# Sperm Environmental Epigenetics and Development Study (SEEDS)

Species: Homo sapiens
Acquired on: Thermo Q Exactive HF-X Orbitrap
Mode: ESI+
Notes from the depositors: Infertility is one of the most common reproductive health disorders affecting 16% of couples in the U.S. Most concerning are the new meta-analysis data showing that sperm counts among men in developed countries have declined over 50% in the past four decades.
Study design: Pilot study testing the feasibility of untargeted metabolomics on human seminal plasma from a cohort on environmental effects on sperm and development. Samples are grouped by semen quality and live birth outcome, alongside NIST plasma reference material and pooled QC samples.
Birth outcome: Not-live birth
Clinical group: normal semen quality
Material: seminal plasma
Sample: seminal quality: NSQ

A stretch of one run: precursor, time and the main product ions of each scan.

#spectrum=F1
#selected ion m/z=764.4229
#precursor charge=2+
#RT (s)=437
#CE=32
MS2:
{110.0715, 94}
{129.1025, 100}
{130.0503, 42}
{147.0765, 71}
{185.1648, 100}
{213.1601, 51}
{226.1189, 46}
{231.0972, 37}
{241.0800, 34}
{243.1432, 56}
{257.1222, 52}
{258.1083, 37}
{259.0927, 33}
{275.1363, 30}
{341.2195, 34}
{360.1408, 32}
{403.2305, 51}
{517.2747, 97}
{616.3401, 92}
{649.3398, 28}
{700.3561, 29}
{715.4060, 58}
{755.9272, 30}
{764.4281, 38}
{813.4343, 38}
{912.5186, 44}
{957.5096, 31}
{1187.6255, 35}
//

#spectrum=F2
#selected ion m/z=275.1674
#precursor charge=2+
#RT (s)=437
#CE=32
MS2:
{51.7736, 4}
{80.8150, 4}
{109.0637, 5}
{110.0719, 15}
{135.3539, 4}
{206.1609, 13}
{218.0320, 4}
{220.1576, 42}
{220.6586, 6}
{229.1636, 26}
{229.6655, 10}
{243.1606, 12}
{252.1650, 100}
{252.6686, 26}
{260.9004, 8}
{266.1648, 6}
{275.1693, 55}
{302.8192, 5}
//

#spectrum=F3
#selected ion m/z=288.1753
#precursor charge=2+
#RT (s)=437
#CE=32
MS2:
{81.0699, 25}
{84.0807, 91}
{91.5878, 15}
{92.4421, 18}
{95.0859, 21}
{110.0709, 18}
{129.1023, 34}
{136.0747, 18}
{147.1148, 19}
{148.5655, 44}
{156.0777, 25}
{157.0781, 100}
{199.1342, 24}
{209.0926, 42}
{215.1285, 18}
{226.5265, 18}
{254.1168, 22}
{254.6108, 27}
{270.1535, 32}
{272.6170, 38}
{279.1691, 45}
{288.1736, 55}
{380.6671, 20}
//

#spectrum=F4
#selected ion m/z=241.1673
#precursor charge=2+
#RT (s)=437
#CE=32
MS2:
{63.3995, 8}
{84.0804, 13}
{91.8507, 11}
{131.6037, 8}
{151.1164, 11}
{183.9122, 100}
{188.1168, 26}
{188.6161, 9}
{200.1532, 25}
{201.9234, 26}
{202.1348, 10}
{209.1562, 11}
{211.0268, 15}
{218.5567, 10}
{220.4431, 12}
{223.1580, 57}
{227.0189, 65}
{227.9383, 33}
{229.0013, 77}
{232.1631, 15}
{243.0190, 33}
{259.0478, 17}
{302.8212, 11}
{345.2497, 10}
//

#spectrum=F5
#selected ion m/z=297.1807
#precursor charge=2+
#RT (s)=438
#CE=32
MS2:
{73.0467, 3}
{265.0180, 8}
{266.9995, 4}
{281.0511, 24}
{283.0305, 21}
{299.0616, 100}
{300.0610, 7}
//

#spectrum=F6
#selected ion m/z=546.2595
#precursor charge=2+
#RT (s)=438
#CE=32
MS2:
{84.0446, 9}
{84.0812, 8}
{86.0966, 22}
{87.0551, 10}
{88.0395, 7}
{102.0551, 6}
{110.0714, 30}
{120.0812, 100}
{121.0846, 6}
{129.1033, 9}
{183.1501, 6}
{249.1245, 10}
{267.1351, 27}
{356.6516, 9}
{390.6892, 6}
{399.1975, 42}
{399.6992, 10}
{404.6823, 6}
{413.1961, 6}
{472.7350, 6}
{501.2002, 11}
{537.2518, 11}
{537.7575, 6}
{615.2491, 35}
{616.2521, 8}
{797.3923, 10}
{825.3944, 31}
{826.3890, 12}
//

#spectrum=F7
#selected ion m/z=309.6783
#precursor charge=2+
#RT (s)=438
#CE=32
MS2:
{69.7747, 19}
{84.0440, 24}
{86.0968, 22}
{110.0713, 100}
{116.6043, 17}
{130.0500, 47}
{130.2064, 17}
{136.0755, 55}
{156.0763, 80}
{190.8746, 24}
{208.8817, 53}
{214.0833, 16}
{218.8677, 36}
{221.1026, 33}
{232.0967, 35}
{236.8748, 26}
{237.0565, 16}
{249.0979, 38}
{262.8919, 45}
{263.8979, 29}
{266.1214, 22}
{267.1085, 47}
{275.1996, 32}
{291.6750, 20}
{299.2033, 30}
{301.1855, 18}
{309.6819, 34}
//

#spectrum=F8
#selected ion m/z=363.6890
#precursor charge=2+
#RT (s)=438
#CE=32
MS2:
{84.0813, 17}
{110.0714, 82}
{122.0720, 21}
{136.0759, 95}
{165.0539, 28}
{167.0926, 41}
{178.0610, 41}
{182.0802, 38}
{185.0985, 11}
{195.0871, 96}
{234.1501, 26}
{297.1849, 49}
{315.1945, 51}
{317.1680, 12}
{318.2065, 100}
{319.1410, 18}
{319.2138, 15}
{331.6854, 12}
{333.2086, 15}
{336.6742, 13}
{341.1272, 16}
{345.6803, 40}
{346.1848, 18}
{354.6819, 32}
{376.1640, 37}
{424.2675, 11}
{509.2784, 15}
{527.2911, 16}
//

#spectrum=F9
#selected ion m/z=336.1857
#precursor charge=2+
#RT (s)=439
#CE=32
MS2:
{91.0546, 7}
{110.0714, 43}
{119.0498, 7}
{136.0756, 100}
{137.0790, 8}
{156.0768, 57}
{156.1035, 4}
{159.1176, 7}
{201.1293, 7}
{262.0626, 5}
{288.1487, 4}
{299.2010, 8}
{301.1309, 7}
{304.1779, 6}
{309.1706, 12}
{309.6696, 5}
{313.1845, 8}
{313.6841, 4}
{317.2151, 5}
{318.1736, 24}
{318.6810, 8}
{319.1392, 25}
{327.1786, 4}
{426.2796, 4}
{444.2823, 16}
{462.2889, 10}
{472.2769, 5}
{490.2916, 7}
//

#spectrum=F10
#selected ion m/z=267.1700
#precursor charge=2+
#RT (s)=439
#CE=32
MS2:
{62.5688, 14}
{81.0699, 85}
{84.0805, 17}
{89.5264, 17}
{91.7685, 15}
{99.0807, 80}
{120.0808, 49}
{156.0757, 15}
{180.1262, 23}
{197.7307, 16}
{209.0762, 27}
{227.1656, 37}
{236.1685, 30}
{249.1033, 54}
{249.1604, 100}
{249.6626, 30}
{250.1605, 18}
{258.1671, 79}
{258.6685, 31}
{267.1671, 16}
{368.8635, 17}
{417.1508, 37}
//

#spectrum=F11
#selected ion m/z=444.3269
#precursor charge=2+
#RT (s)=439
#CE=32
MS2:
{70.0657, 7}
{72.0803, 8}
{81.0699, 26}
{84.0810, 42}
{98.0972, 18}
{99.0807, 14}
{110.0721, 21}
{112.0866, 8}
{112.1122, 83}
{119.0859, 7}
{129.1380, 28}
{171.1168, 9}
{268.2163, 22}
{268.7177, 8}
{299.2011, 32}
{315.1921, 7}
{317.2135, 18}
{409.3031, 7}
{417.3094, 8}
{417.8030, 10}
{425.8090, 10}
{426.3175, 34}
{426.8197, 23}
{434.8187, 54}
{435.3201, 100}
{435.8219, 42}
{535.4236, 36}
{537.4399, 9}
//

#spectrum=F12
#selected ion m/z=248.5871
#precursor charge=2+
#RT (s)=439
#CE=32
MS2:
{63.0599, 29}
{63.8696, 30}
{86.0269, 29}
{159.0652, 54}
{185.9989, 45}
{191.0676, 52}
{218.9673, 34}
{234.9539, 77}
{239.5810, 100}
{240.0842, 48}
{406.1228, 34}
{470.1675, 39}
//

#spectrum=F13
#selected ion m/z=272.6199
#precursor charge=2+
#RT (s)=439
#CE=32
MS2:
{55.0544, 18}
{85.0283, 52}
{110.0713, 56}
{111.0811, 15}
{129.0916, 9}
{156.0770, 100}
{200.5630, 8}
{202.9113, 17}
{212.0340, 10}
{213.1123, 31}
{218.8688, 8}
{220.8835, 10}
{230.9065, 8}
{233.5871, 8}
{240.8918, 7}
{242.5903, 8}
{254.6095, 46}
{255.1107, 14}
{257.9045, 7}
{258.9000, 34}
{263.6145, 28}
{272.6198, 11}
{311.0941, 14}
{329.1078, 19}
{353.1444, 17}
{371.1510, 32}
{372.1566, 6}
{454.1655, 24}
//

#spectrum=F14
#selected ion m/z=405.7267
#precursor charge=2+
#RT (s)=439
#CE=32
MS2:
{70.0654, 100}
{81.6492, 23}
{84.0439, 29}
{86.0972, 25}
{102.0543, 23}
{110.0724, 32}
{112.0863, 28}
{130.0501, 61}
{145.0203, 22}
{147.0772, 56}
{366.8323, 22}
{367.2119, 50}
{387.1769, 42}
{452.2986, 31}
{480.2896, 60}
//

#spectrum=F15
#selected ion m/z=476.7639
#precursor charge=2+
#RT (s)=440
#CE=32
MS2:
{84.0445, 37}
{86.0964, 100}
{101.0711, 29}
{110.0714, 32}
{129.0660, 15}
{132.1019, 16}
{178.1341, 6}
{223.1555, 22}
{240.0987, 5}
{245.1861, 15}
{251.1498, 28}
{281.6394, 18}
{290.1602, 7}
{290.6463, 12}
{299.1584, 15}
{337.1557, 6}
{354.6752, 20}
{355.1678, 5}
{365.1957, 8}
{411.2153, 6}
{434.2165, 7}
{451.2422, 6}
{452.2241, 11}
{469.2527, 8}
{580.2827, 18}
{597.3080, 5}
{708.3420, 39}
{709.3438, 10}
//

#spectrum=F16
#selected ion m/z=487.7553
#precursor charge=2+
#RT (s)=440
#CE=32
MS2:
{70.0651, 7}
{81.0697, 8}
{84.0446, 6}
{84.0806, 10}
{85.0648, 6}
{86.0964, 23}
{105.0699, 7}
{110.0714, 100}
{119.0857, 6}
{122.0568, 6}
{129.1022, 13}
{136.0857, 6}
{156.0769, 69}
{201.1238, 32}
{202.1266, 6}
{223.1558, 11}
{251.1502, 8}
{424.2621, 9}
{425.2440, 7}
{442.2703, 71}
{444.2875, 10}
{462.2956, 6}
{470.2654, 16}
{487.7567, 35}
{572.9971, 34}
{573.3246, 17}
{573.6548, 7}
{724.3625, 12}
//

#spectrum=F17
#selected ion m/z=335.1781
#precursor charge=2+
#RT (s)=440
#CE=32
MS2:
{81.0706, 7}
{84.0456, 8}
{89.3520, 6}
{91.0551, 12}
{95.0860, 11}
{107.0851, 9}
{110.0721, 40}
{130.0568, 7}
{136.0763, 31}
{156.0769, 100}
{156.9617, 10}
{159.0480, 15}
{159.1165, 7}
{174.9729, 15}
{212.9896, 11}
{219.0151, 17}
{261.0612, 96}
{279.0711, 17}
{297.1824, 13}
{299.1979, 8}
{301.1306, 22}
{315.1989, 11}
{319.1398, 61}
{320.1454, 9}
{506.7662, 9}
//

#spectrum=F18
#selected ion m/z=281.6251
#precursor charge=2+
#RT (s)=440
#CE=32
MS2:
{64.7417, 3}
{110.0706, 12}
{132.3134, 4}
{132.3382, 3}
{156.0768, 11}
{180.0170, 4}
{242.8954, 5}
{248.9080, 4}
{248.9683, 6}
{253.8802, 9}
{263.6128, 7}
{265.0223, 5}
{266.9963, 7}
{280.1031, 4}
{284.0306, 4}
{299.0617, 100}
{300.0605, 24}
//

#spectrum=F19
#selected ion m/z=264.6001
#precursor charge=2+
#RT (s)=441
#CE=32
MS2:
{50.6377, 15}
{63.0945, 19}
{66.2042, 20}
{73.5774, 19}
{116.0709, 100}
{117.0745, 40}
{120.0814, 55}
{121.0847, 71}
{131.4875, 21}
{202.9864, 58}
{208.8837, 36}
{217.3611, 21}
{220.9964, 57}
{232.9994, 40}
{239.5846, 25}
{251.0080, 46}
{309.1477, 21}
//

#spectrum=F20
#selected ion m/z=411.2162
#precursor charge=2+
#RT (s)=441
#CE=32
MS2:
{60.0448, 8}
{84.0444, 67}
{86.0965, 100}
{92.1322, 6}
{100.9371, 7}
{101.0714, 41}
{110.0713, 82}
{129.0661, 23}
{178.1351, 12}
{186.2256, 6}
{223.1544, 24}
{240.0985, 11}
{251.1483, 33}
{281.6396, 17}
{282.1366, 8}
{290.6466, 12}
{294.1997, 8}
{299.1527, 11}
{337.1544, 9}
{434.2098, 9}
{452.2281, 12}
{469.2493, 14}
{580.2784, 14}
{708.3417, 18}
//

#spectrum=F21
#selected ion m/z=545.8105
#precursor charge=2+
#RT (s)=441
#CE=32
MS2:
{84.0445, 16}
{84.0808, 25}
{86.0962, 40}
{87.0556, 12}
{101.0713, 9}
{110.0713, 56}
{120.0813, 32}
{129.1020, 28}
{136.0757, 8}
{159.0480, 11}
{169.0978, 9}
{186.1250, 18}
{201.1238, 12}
{229.1172, 8}
{261.0612, 22}
{460.2829, 48}
{461.2890, 10}
{471.7474, 10}
{480.2642, 9}
{489.2603, 8}
{505.2949, 13}
{523.2910, 7}
{527.2252, 21}
{528.2734, 10}
{537.2921, 10}
{545.8096, 100}
{662.8157, 9}
{712.3635, 24}
//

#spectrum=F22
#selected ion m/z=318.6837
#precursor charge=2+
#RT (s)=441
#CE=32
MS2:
{70.0657, 11}
{107.5920, 11}
{110.0714, 60}
{136.0750, 18}
{156.0770, 100}
{202.8736, 40}
{209.5785, 13}
{218.8683, 50}
{220.8830, 47}
{267.1098, 24}
{304.9428, 19}
{322.9521, 25}
//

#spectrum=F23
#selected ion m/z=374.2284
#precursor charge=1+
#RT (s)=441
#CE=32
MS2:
{84.0441, 39}
{86.0964, 40}
{102.0553, 15}
{108.1185, 12}
{110.0712, 41}
{132.1021, 22}
{156.0763, 29}
{197.1289, 14}
{215.1404, 27}
{338.6706, 34}
{374.2325, 100}
//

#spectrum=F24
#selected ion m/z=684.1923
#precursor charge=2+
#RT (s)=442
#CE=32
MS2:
{101.0709, 1}
{110.0716, 5}
{120.0812, 1}
{129.1023, 3}
{130.0499, 1}
{136.0759, 2}
{147.0766, 1}
{149.4770, 1}
{159.0475, 1}
{171.0326, 1}
{171.0623, 1}
{171.1587, 1}
{223.1084, 1}
{679.0858, 1}
{684.1906, 100}
{1327.3521, 1}
{1345.3768, 21}
{1346.3779, 14}
{1347.4670, 1}
//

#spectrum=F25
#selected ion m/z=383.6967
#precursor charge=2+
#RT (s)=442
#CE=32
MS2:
{67.2537, 14}
{84.0445, 100}
{84.0806, 18}
{102.0553, 21}
{110.0710, 84}
{133.9756, 15}
{143.9274, 16}
{156.0778, 73}
{163.1131, 16}
{267.1099, 32}
{271.2076, 24}
{299.2013, 42}
{325.5656, 15}
{338.6713, 87}
{339.1742, 35}
{347.6752, 81}
{348.1776, 28}
{352.5127, 15}
{365.6964, 17}
{378.1442, 89}
{396.1507, 43}
//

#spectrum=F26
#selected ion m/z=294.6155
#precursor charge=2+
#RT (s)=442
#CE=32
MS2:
{102.0920, 7}
{136.9315, 14}
{154.9418, 15}
{190.8714, 12}
{201.5519, 7}
{208.6076, 13}
{208.8833, 14}
{217.6146, 17}
{218.8676, 12}
{230.8894, 9}
{235.0945, 24}
{236.8790, 22}
{239.5877, 14}
{248.5924, 100}
{248.9015, 25}
{249.0950, 15}
{250.8958, 25}
{254.8881, 11}
{257.5973, 46}
{261.9087, 8}
{262.8938, 9}
{268.9040, 14}
{276.6039, 10}
{279.9178, 9}
{285.6086, 37}
{286.1125, 11}
{294.6158, 31}
{360.2495, 6}
//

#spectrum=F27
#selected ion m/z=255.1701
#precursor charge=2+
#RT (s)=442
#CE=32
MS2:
{69.0705, 10}
{78.0487, 8}
{81.0697, 12}
{84.9597, 15}
{114.1028, 25}
{145.1218, 14}
{148.6696, 10}
{168.1260, 30}
{181.1149, 11}
{183.4021, 11}
{188.1196, 11}
{196.9176, 15}
{215.1643, 30}
{223.0643, 30}
{223.1610, 11}
{224.1679, 14}
{224.6731, 10}
{225.0426, 24}
{227.0204, 20}
{228.1548, 10}
{236.6539, 15}
{237.1600, 100}
{237.6623, 24}
{240.9370, 53}
{241.0378, 32}
{246.1652, 35}
{278.2111, 12}
//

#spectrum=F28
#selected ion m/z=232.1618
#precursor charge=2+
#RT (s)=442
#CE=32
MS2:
{55.0544, 18}
{72.0808, 15}
{81.0701, 18}
{84.0804, 36}
{84.9598, 15}
{85.0285, 59}
{143.0705, 46}
{165.1147, 33}
{173.0504, 25}
{173.0824, 16}
{174.1257, 34}
{183.9119, 100}
{188.1185, 30}
{193.0591, 17}
{199.6479, 18}
{199.9426, 39}
{200.1537, 29}
{200.6534, 17}
{201.0423, 29}
{201.9237, 29}
{203.9394, 19}
{205.0098, 16}
{209.1580, 17}
{213.9595, 18}
{214.1483, 15}
{217.9527, 58}
{219.0264, 26}
{223.1535, 18}
//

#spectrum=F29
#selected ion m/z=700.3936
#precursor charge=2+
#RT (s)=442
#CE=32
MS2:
{101.0711, 63}
{102.0540, 23}
{110.0717, 62}
{129.1024, 100}
{130.0489, 29}
{147.0764, 53}
{185.1653, 93}
{209.0914, 25}
{213.1579, 50}
{226.1190, 48}
{231.0948, 27}
{242.1487, 21}
{243.1435, 43}
{259.0883, 24}
{275.1712, 46}
{341.2133, 23}
{372.1790, 23}
{389.2149, 57}
{488.2854, 57}
{585.3162, 34}
{585.7932, 24}
{587.3363, 24}
{594.3047, 30}
{691.8535, 21}
{829.4565, 24}
{1059.5450, 39}
{1377.4277, 55}
{1378.4078, 43}
//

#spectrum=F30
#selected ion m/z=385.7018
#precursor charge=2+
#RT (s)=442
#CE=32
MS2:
{56.0498, 22}
{74.0600, 100}
{84.0444, 37}
{110.0715, 46}
{136.0761, 18}
{156.0769, 97}
{165.7480, 12}
{171.7482, 11}
{185.0801, 11}
{237.1213, 16}
{349.6813, 21}
{358.6843, 17}
{359.1915, 13}
{367.6902, 74}
{368.2028, 36}
{368.9176, 13}
{376.7000, 28}
{420.1895, 14}
{488.2775, 14}
//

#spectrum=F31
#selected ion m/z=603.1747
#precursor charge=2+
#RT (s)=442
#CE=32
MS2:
{84.0448, 10}
{84.0814, 8}
{86.0965, 33}
{101.0711, 6}
{102.0548, 7}
{110.0714, 35}
{120.0806, 6}
{129.1024, 13}
{136.0748, 16}
{185.1652, 7}
{201.1247, 5}
{203.1025, 5}
{223.1081, 38}
{224.1106, 5}
{235.1189, 7}
{251.1024, 14}
{442.2701, 32}
{443.2498, 7}
{460.2803, 48}
{488.2770, 7}
{506.2833, 5}
{567.3181, 28}
{585.3285, 38}
{603.1686, 100}
{643.3328, 7}
{908.4633, 5}
{1183.3660, 29}
{1184.3394, 18}
//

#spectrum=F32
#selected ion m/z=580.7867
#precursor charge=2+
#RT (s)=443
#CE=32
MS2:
{84.0445, 22}
{84.0809, 12}
{86.0965, 100}
{101.0709, 11}
{102.0551, 11}
{110.0714, 34}
{120.0809, 48}
{129.1020, 18}
{130.0863, 13}
{136.0756, 31}
{175.1069, 8}
{176.1081, 5}
{185.0921, 6}
{185.1651, 6}
{201.1230, 6}
{230.1126, 5}
{233.1655, 27}
{244.0931, 5}
{245.0765, 9}
{261.1581, 9}
{630.3264, 18}
{630.8323, 9}
{686.8723, 12}
{687.3727, 12}
{743.4093, 5}
{865.4366, 6}
{865.9454, 7}
{929.4628, 6}
//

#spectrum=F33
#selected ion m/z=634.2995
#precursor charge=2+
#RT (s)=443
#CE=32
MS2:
{110.0715, 48}
{113.0712, 11}
{114.0550, 5}
{120.0809, 6}
{129.1026, 5}
{141.0661, 4}
{195.1141, 5}
{201.1230, 4}
{212.1397, 35}
{225.0980, 4}
{229.1186, 4}
{240.1347, 21}
{241.1318, 4}
{243.1084, 7}
{492.7403, 4}
{559.7828, 6}
{560.2799, 4}
{603.3021, 8}
{603.7983, 7}
{612.3060, 100}
{612.8045, 54}
{634.3073, 17}
{756.3679, 7}
{885.4115, 13}
{886.4095, 4}
{981.4966, 5}
{984.4758, 19}
{985.4768, 6}
//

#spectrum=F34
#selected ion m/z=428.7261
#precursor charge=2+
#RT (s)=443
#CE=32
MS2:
{84.0445, 100}
{93.0705, 15}
{101.0713, 19}
{102.0554, 34}
{103.0390, 14}
{110.0718, 41}
{124.5907, 10}
{130.0501, 63}
{136.0762, 58}
{147.0776, 12}
{195.0862, 11}
{221.1055, 13}
{249.1009, 15}
{268.1941, 33}
{299.2044, 21}
{348.0854, 11}
{373.6940, 23}
{378.2598, 13}
{379.2014, 17}
{393.1972, 19}
{396.2724, 78}
{410.7111, 15}
{420.2250, 16}
{428.7314, 18}
{465.2922, 19}
{493.2933, 19}
{511.2982, 16}
{656.3500, 24}
//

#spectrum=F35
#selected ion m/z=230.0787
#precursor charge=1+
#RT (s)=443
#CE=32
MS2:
{116.0695, 13}
{189.6489, 10}
{192.6354, 10}
{230.0774, 100}
//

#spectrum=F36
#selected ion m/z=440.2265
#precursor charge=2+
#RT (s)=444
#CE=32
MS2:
{70.0287, 20}
{70.0650, 29}
{84.0445, 35}
{84.0808, 14}
{86.0961, 20}
{88.0395, 100}
{101.0702, 13}
{110.0713, 49}
{129.0674, 14}
{133.0603, 50}
{156.0767, 26}
{227.0639, 14}
{244.0932, 32}
{267.1079, 12}
{383.6917, 21}
{392.6924, 13}
{394.2608, 15}
{404.6996, 15}
{413.2092, 12}
{413.7050, 39}
{422.2150, 40}
{422.7136, 28}
{431.2218, 47}
{431.7252, 13}
{444.2918, 14}
{490.2892, 22}
{601.3259, 22}
{618.3566, 16}
//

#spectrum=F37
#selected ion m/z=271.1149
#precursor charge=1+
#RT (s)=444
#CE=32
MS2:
{71.0351, 8}
{123.0407, 16}
{143.0863, 10}
{197.0787, 59}
{200.9188, 17}
{211.1499, 17}
{228.9141, 13}
{235.1480, 10}
{242.9239, 9}
{253.1551, 10}
{256.9074, 27}
{271.1108, 100}
//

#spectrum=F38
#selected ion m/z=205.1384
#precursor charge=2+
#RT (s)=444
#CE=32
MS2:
{83.9301, 6}
{84.9597, 7}
{102.9480, 6}
{116.0524, 4}
{118.0755, 10}
{127.9563, 25}
{133.0809, 8}
{139.0814, 16}
{141.9360, 7}
{144.9583, 10}
{144.9936, 5}
{145.9664, 38}
{149.0235, 11}
{154.9760, 5}
{158.9693, 5}
{159.9450, 23}
{163.9784, 16}
{172.9858, 28}
{173.9611, 6}
{175.0016, 5}
{177.0412, 4}
{177.9563, 46}
{187.0022, 13}
{187.1249, 6}
{190.9964, 100}
{191.9715, 55}
{196.1337, 16}
{219.0295, 4}
//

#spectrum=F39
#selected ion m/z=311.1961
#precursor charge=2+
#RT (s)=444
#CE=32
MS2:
{86.0963, 84}
{110.0711, 93}
{156.0765, 91}
{206.8670, 32}
{208.8814, 37}
{218.8640, 33}
{223.1448, 28}
{284.8797, 30}
{296.9160, 100}
{374.9922, 30}
//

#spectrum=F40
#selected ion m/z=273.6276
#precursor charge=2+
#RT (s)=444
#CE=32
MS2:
{67.9350, 11}
{76.3423, 8}
{85.0282, 19}
{110.0704, 15}
{121.0286, 13}
{156.0750, 13}
{183.9122, 8}
{185.1165, 15}
{202.9124, 59}
{214.1124, 12}
{215.5290, 9}
{216.8900, 8}
{218.8663, 17}
{219.8700, 10}
{220.8839, 23}
{230.9066, 15}
{240.8876, 16}
{248.5897, 10}
{252.1545, 8}
{255.1109, 22}
{258.9012, 100}
{259.8989, 11}
{264.1121, 14}
{536.1257, 9}
//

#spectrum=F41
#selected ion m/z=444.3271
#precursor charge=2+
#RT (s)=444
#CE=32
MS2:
{81.0697, 6}
{82.1314, 5}
{84.0437, 6}
{84.0806, 21}
{86.0961, 6}
{91.0545, 5}
{95.0861, 5}
{98.0960, 5}
{99.0811, 7}
{103.8057, 4}
{110.0711, 19}
{112.1122, 35}
{129.1394, 9}
{130.9726, 4}
{133.0656, 5}
{136.0766, 16}
{299.1981, 4}
{412.0750, 5}
{417.8074, 5}
{425.8011, 6}
{426.3094, 14}
{426.8126, 14}
{427.2557, 6}
{435.3219, 48}
{435.8206, 21}
{444.3230, 100}
{537.4427, 5}
//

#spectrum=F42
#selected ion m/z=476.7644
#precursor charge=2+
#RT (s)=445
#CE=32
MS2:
{70.0656, 4}
{84.0444, 5}
{84.0806, 8}
{86.0960, 14}
{101.0713, 3}
{103.3773, 3}
{110.0711, 16}
{120.0804, 4}
{125.0957, 3}
{129.1030, 4}
{156.0784, 4}
{159.1164, 4}
{201.1242, 8}
{230.1543, 7}
{248.1638, 12}
{342.2407, 13}
{360.2534, 39}
{361.2563, 7}
{378.2638, 59}
{379.2658, 13}
{396.2749, 63}
{397.2781, 11}
{440.2214, 20}
{441.2260, 5}
{458.2313, 100}
{459.2379, 18}
{708.3336, 4}
{858.9498, 3}
//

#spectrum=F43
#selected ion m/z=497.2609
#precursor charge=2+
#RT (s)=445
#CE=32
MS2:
{70.0291, 3}
{72.0809, 19}
{84.0808, 18}
{86.0965, 5}
{110.0716, 4}
{112.1125, 4}
{128.0705, 3}
{129.1027, 6}
{140.0707, 13}
{155.1172, 3}
{173.0560, 3}
{181.0976, 6}
{226.1188, 5}
{244.1280, 4}
{435.3237, 5}
{461.3015, 8}
{462.2849, 12}
{479.3119, 100}
{594.3402, 7}
{705.3705, 4}
{722.3986, 10}
{723.3972, 3}
//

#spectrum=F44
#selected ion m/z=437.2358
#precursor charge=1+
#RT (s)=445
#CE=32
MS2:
{70.0650, 1}
{81.0698, 1}
{84.0802, 1}
{110.0714, 1}
{130.0650, 1}
{136.0756, 1}
{253.0945, 1}
{315.1989, 1}
{322.1644, 1}
{401.1387, 1}
{401.2538, 1}
{419.2630, 1}
{437.2363, 100}
//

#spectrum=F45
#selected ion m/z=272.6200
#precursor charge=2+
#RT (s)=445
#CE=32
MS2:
{52.2742, 6}
{67.9349, 7}
{77.6083, 6}
{85.0286, 28}
{110.0708, 10}
{156.0422, 6}
{156.0742, 8}
{164.9005, 7}
{187.3095, 7}
{201.9155, 9}
{202.8755, 13}
{202.9128, 49}
{203.8824, 14}
{213.1139, 20}
{216.8901, 13}
{218.8693, 25}
{220.8834, 21}
{230.9084, 28}
{240.8924, 18}
{254.6080, 18}
{257.9018, 18}
{258.9006, 100}
{263.6151, 18}
{300.7292, 7}
//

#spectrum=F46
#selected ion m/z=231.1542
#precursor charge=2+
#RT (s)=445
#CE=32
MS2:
{58.1801, 18}
{65.6409, 19}
{72.0802, 19}
{81.0705, 24}
{84.0810, 31}
{84.9599, 44}
{141.6140, 22}
{159.0140, 26}
{170.9128, 29}
{171.0131, 23}
{183.9109, 40}
{185.0076, 31}
{187.0174, 20}
{193.0559, 29}
{198.9847, 26}
{199.0219, 38}
{199.1476, 93}
{203.0172, 52}
{216.9200, 23}
{217.0336, 100}
{217.9536, 24}
{222.1513, 32}
{454.3587, 22}
//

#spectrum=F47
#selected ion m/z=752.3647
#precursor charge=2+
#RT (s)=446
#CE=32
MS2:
{110.0715, 100}
{111.0745, 7}
{120.0809, 18}
{129.1025, 23}
{136.0757, 17}
{185.1635, 5}
{221.1044, 4}
{245.0784, 8}
{249.1009, 4}
{266.1253, 6}
{379.2075, 6}
{407.2073, 9}
{694.3564, 6}
{694.8443, 6}
{695.3521, 4}
{740.0476, 5}
{743.8690, 6}
{744.3776, 10}
{744.8864, 5}
{745.3852, 4}
{750.3780, 5}
{800.4396, 6}
{800.9265, 8}
{801.4271, 6}
{865.0938, 5}
{865.4248, 4}
{908.1441, 8}
{908.4472, 9}
//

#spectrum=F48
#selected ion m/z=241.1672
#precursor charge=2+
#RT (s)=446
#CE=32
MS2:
{50.7763, 6}
{51.0909, 6}
{76.3249, 5}
{84.0810, 10}
{153.1194, 5}
{165.9023, 9}
{172.1905, 6}
{183.9125, 100}
{185.9294, 8}
{188.1167, 16}
{196.9212, 9}
{201.1624, 10}
{201.9214, 24}
{202.1321, 8}
{205.0875, 6}
{210.9878, 8}
{211.0287, 9}
{211.9059, 7}
{214.1482, 7}
{216.7037, 6}
{223.0264, 8}
{223.1596, 37}
{227.0194, 39}
{227.9360, 33}
{229.0012, 45}
{229.9148, 11}
{243.0202, 25}
{259.0485, 13}
//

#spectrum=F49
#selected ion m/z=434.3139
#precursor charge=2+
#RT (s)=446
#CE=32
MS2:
{84.0445, 9}
{84.0811, 31}
{98.0973, 16}
{99.0807, 8}
{107.0854, 7}
{110.0721, 26}
{112.1123, 52}
{129.1391, 26}
{145.1018, 8}
{156.8348, 8}
{157.1043, 9}
{171.0809, 8}
{185.0956, 10}
{187.1115, 9}
{195.1202, 9}
{213.1304, 14}
{259.2088, 27}
{279.1736, 8}
{297.1854, 23}
{315.1946, 46}
{369.2237, 8}
{389.2799, 23}
{411.5872, 9}
{425.3109, 37}
{425.8124, 16}
{443.3354, 10}
{517.4138, 100}
{518.4117, 25}
//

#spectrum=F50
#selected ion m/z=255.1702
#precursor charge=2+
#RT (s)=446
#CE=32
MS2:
{56.2583, 13}
{70.0652, 16}
{79.6936, 13}
{84.9592, 13}
{103.4880, 13}
{104.2241, 12}
{147.1522, 12}
{161.3209, 12}
{168.1258, 18}
{215.1651, 53}
{215.6660, 20}
{223.0610, 21}
{223.6610, 13}
{224.1698, 21}
{225.0437, 40}
{227.0216, 26}
{237.0827, 16}
{237.1590, 100}
{237.6626, 31}
{240.9371, 54}
{241.0390, 47}
{246.1671, 38}
{302.7996, 14}
//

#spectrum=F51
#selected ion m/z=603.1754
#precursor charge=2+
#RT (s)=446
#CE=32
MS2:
{84.0446, 9}
{84.0811, 7}
{86.0965, 20}
{101.0713, 3}
{102.0549, 3}
{110.0716, 38}
{120.0815, 5}
{129.1022, 11}
{130.0497, 3}
{136.0754, 4}
{147.0764, 3}
{156.0775, 3}
{187.1455, 5}
{201.1237, 3}
{235.1180, 11}
{424.2559, 4}
{425.2429, 8}
{442.2691, 35}
{443.2550, 9}
{460.2806, 40}
{488.2785, 7}
{506.2843, 3}
{567.3168, 32}
{584.3056, 5}
{585.3297, 36}
{603.1702, 100}
{1183.3622, 24}
{1184.3464, 13}
//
